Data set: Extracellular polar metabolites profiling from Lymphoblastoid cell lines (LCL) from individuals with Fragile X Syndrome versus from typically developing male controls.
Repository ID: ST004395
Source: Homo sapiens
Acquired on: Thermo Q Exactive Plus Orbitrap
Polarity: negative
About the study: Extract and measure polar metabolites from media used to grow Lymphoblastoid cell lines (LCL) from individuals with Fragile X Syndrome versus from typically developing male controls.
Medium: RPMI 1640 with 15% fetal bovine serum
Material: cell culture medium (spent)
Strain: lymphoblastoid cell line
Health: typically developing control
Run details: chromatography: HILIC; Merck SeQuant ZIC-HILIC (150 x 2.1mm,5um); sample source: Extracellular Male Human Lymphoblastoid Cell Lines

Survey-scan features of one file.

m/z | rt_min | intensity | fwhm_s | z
147.030 | 15.13 | 7.2e4 | 16 | -
132.983 | 15.13 | 6.5e4 | 164 | -
142.040 | 15.13 | 6.5e4 | 12 | -
196.062 | 15.13 | 6.5e4 | 29 | -
172.051 | 15.13 | 6.2e4 | 16 | -
162.030 | 15.13 | 5.8e4 | 9 | -
146.054 | 15.13 | 5.7e4 | 18 | -
158.071 | 15.13 | 5.7e4 | 15 | -
217.073 | 15.13 | 5.0e4 | 6 | -
190.061 | 15.13 | 4.7e4 | 16 | -
141.029 | 15.15 | 5.0e4 | 39 | -
96.976 | 15.18 | 1.5e5 | 9 | -
230.068 | 15.20 | 4.9e4 | 3 | -
143.107 | 15.23 | 3.4e5 | 13 | -
90.932 | 15.23 | 2.2e5 | 70 | -
91.029 | 15.30 | 4.3e5 | 6 | -
196.903 | 15.35 | 5.1e4 | 20 | -
91.029 | 15.40 | 3.9e5 | 10 | -
74.023 | 15.42 | 1.9e5 | 129 | -
90.932 | 15.50 | 1.9e5 | 10 | -
98.023 | 15.52 | 3.9e5 | 34 | -
96.976 | 15.52 | 1.5e5 | 6 | -
74.992 | 15.54 | 3.1e5 | 48 | -
228.089 | 15.54 | 1.0e5 | 3 | 1
117.020 | 15.54 | 1.0e5 | 6 | -
200.094 | 15.54 | 8.0e4 | 6 | -
158.035 | 15.54 | 7.6e4 | 9 | -
169.051 | 15.54 | 7.1e4 | 6 | -
211.073 | 15.54 | 6.3e4 | 6 | -
230.104 | 15.54 | 6.2e4 | 3 | -
217.073 | 15.54 | 5.9e4 | 6 | -
151.062 | 15.54 | 5.6e4 | 6 | -
165.077 | 15.54 | 5.4e4 | 6 | -
244.084 | 15.54 | 5.0e4 | 7 | -
117.045 | 15.54 | 4.9e4 | 6 | -
190.061 | 15.54 | 4.6e4 | 7 | -
141.029 | 15.54 | 4.6e4 | 7 | -
253.084 | 15.54 | 4.6e4 | 4 | -
161.913 | 15.59 | 6.7e4 | 102 | -
134.894 | 15.62 | 3.5e5 | 42 | -
237.089 | 15.62 | 5.2e4 | 3 | 1
82.040 | 15.64 | 2.1e5 | 23 | -
91.029 | 15.72 | 4.7e5 | 7 | -
117.020 | 15.72 | 7.9e4 | 9 | -
147.030 | 15.72 | 7.6e4 | 18 | -
169.051 | 15.72 | 6.8e4 | 13 | -
204.088 | 15.72 | 6.5e4 | 23 | -
185.046 | 15.72 | 6.3e4 | 22 | -
217.073 | 15.72 | 5.9e4 | 12 | -
165.077 | 15.72 | 5.7e4 | 10 | -
176.057 | 15.72 | 5.4e4 | 22 | -
143.035 | 15.72 | 5.2e4 | 18 | -
190.062 | 15.72 | 5.0e4 | 6 | -
239.105 | 15.72 | 5.0e4 | 6 | -
180.077 | 15.72 | 4.8e4 | 23 | -
94.003 | 15.74 | 9.5e4 | 7 | -
80.964 | 15.79 | 4.8e5 | 44 | -
117.927 | 15.79 | 4.0e5 | 12 | -
91.029 | 15.81 | 4.4e5 | 6 | -
225.089 | 15.81 | 9.2e4 | 4 | -
242.104 | 15.81 | 7.9e4 | 3 | -
243.100 | 15.81 | 7.3e4 | 3 | -
142.040 | 15.81 | 6.9e4 | 6 | -
211.073 | 15.81 | 6.4e4 | 6 | -
155.035 | 15.81 | 6.1e4 | 10 | -
255.100 | 15.81 | 6.0e4 | 6 | -
229.084 | 15.81 | 5.9e4 | 4 | -
230.068 | 15.81 | 5.9e4 | 4 | -
182.046 | 15.81 | 5.6e4 | 15 | -
232.084 | 15.81 | 5.3e4 | 3 | -
158.071 | 15.81 | 5.2e4 | 31 | -
189.041 | 15.81 | 5.0e4 | 13 | -
78.958 | 15.84 | 1.8e5 | 32 | -
143.107 | 15.89 | 3.6e5 | 44 | -
117.927 | 15.93 | 4.1e5 | 13 | -
91.029 | 15.96 | 3.9e5 | 7 | -
90.932 | 15.96 | 2.0e5 | 25 | -
83.024 | 16.03 | 4.3e5 | 4 | -
94.003 | 16.13 | 1.3e5 | 6 | -
117.020 | 16.13 | 1.1e5 | 7 | -
147.030 | 16.13 | 1.0e5 | 6 | -
137.046 | 16.13 | 7.9e4 | 6 | -
176.057 | 16.13 | 6.2e4 | 7 | -
212.057 | 16.13 | 6.0e4 | 6 | -
185.046 | 16.13 | 5.9e4 | 7 | -
244.084 | 16.13 | 5.8e4 | 6 | -
84.019 | 16.13 | 5.4e4 | 12 | -
192.077 | 16.13 | 4.9e4 | 6 | -
218.068 | 16.13 | 4.9e4 | 15 | -
258.100 | 16.13 | 4.8e4 | 3 | -
148.062 | 16.13 | 4.6e4 | 7 | -
98.023 | 16.25 | 4.9e5 | 19 | -
143.035 | 16.25 | 6.5e4 | 12 | -
237.089 | 16.25 | 6.2e4 | 7 | -
229.084 | 16.25 | 5.7e4 | 6 | -
220.084 | 16.25 | 5.3e4 | 3 | -
96.976 | 16.28 | 1.4e5 | 44 | -
117.927 | 16.33 | 4.3e5 | 19 | -
